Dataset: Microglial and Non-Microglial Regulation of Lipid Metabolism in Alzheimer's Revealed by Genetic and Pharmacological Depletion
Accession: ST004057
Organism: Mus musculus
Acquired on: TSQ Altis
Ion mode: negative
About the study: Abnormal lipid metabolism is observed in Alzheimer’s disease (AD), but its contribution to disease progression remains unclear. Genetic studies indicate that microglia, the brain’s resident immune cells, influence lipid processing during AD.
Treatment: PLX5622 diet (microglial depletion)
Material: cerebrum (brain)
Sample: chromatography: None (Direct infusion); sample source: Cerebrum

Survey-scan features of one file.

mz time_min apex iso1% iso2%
572.2 0.75 7.9e3 - -
504.0 0.75 7.5e3 - -
927.2 0.77 1.6e4 - -
801.4 0.77 1.6e4 - -
976.7 0.77 1.5e4 - -
614.2 0.77 1.2e4 - -
533.2 0.77 1.2e4 - -
593.0 0.77 1.1e4 - -
975.9 0.77 1.0e4 - -
737.3 0.77 9.8e3 - -
692.8 0.77 9.8e3 - -
586.2 0.77 9.1e3 - -
665.2 0.77 8.5e3 - -
534.9 0.77 7.2e3 - -
778.3 0.79 2.4e4 - -
841.3 0.79 2.1e4 - -
821.2 0.79 1.9e4 - -
865.7 0.79 1.5e4 - -
803.1 0.79 1.4e4 - -
743.5 0.79 1.4e4 - -
739.3 0.79 1.3e4 - -
716.0 0.79 1.2e4 - -
936.4 0.79 1.2e4 - -
864.3 0.79 9.6e3 - -
983.4 0.80 1.8e4 - -
798.3 0.80 1.4e4 - -
602.9 0.80 1.4e4 - -
843.2 0.80 1.2e4 - -
605.0 0.80 1.1e4 - -
875.8 0.80 1.0e4 - -
957.0 0.80 1.0e4 - -
543.2 0.80 9.2e3 - -
721.7 0.82 2.0e4 - -
550.1 0.82 1.4e4 - -
559.1 0.82 1.2e4 - -
833.2 0.84 2.3e4 - -
855.5 0.84 1.8e4 - -
671.6 0.84 1.7e4 - -
890.5 0.85 2.6e4 - -
954.9 0.85 1.9e4 - -
719.2 0.85 1.8e4 - -
869.0 0.85 1.5e4 - -
997.1 0.85 1.4e4 - -
608.6 0.85 1.4e4 - -
662.8 0.85 9.2e3 - -
774.6 0.87 3.5e5 - -
763.5 0.87 9.7e4 - -
920.2 0.87 2.6e4 - -
999.5 0.87 2.5e4 - -
801.1 0.87 2.4e4 - -
581.2 0.87 2.4e4 - -
984.6 0.87 2.2e4 - -
942.0 0.87 1.9e4 - -
752.5 0.89 4.7e4 - -
820.6 0.89 3.8e4 - -
644.4 0.89 3.5e4 - -
940.4 0.89 2.5e4 - -
783.2 0.89 2.4e4 - -
675.3 0.89 2.3e4 - -
604.4 0.89 2.2e4 - -
916.5 0.89 2.1e4 - -
711.6 0.89 2.1e4 - -
915.9 0.89 2.0e4 - -
967.2 0.89 2.0e4 - -
700.1 0.89 1.9e4 - -
543.7 0.89 1.6e4 - -
919.0 0.89 1.4e4 - -
745.4 0.90 4.1e4 - -
907.0 0.90 3.4e4 - -
553.5 0.90 2.9e4 - -
617.2 0.90 2.4e4 - -
596.6 0.90 2.0e4 - -
773.4 0.92 5.3e4 - -
998.2 0.92 2.8e4 - -
978.7 0.92 2.6e4 - -
590.3 0.92 2.6e4 - -
964.9 0.92 2.5e4 - -
627.3 0.92 2.2e4 - -
910.9 0.92 1.8e4 - -
770.6 0.94 4.3e4 - -
514.2 0.94 3.8e4 - -
693.3 0.94 3.5e4 - -
650.4 0.95 1.5e4 - -
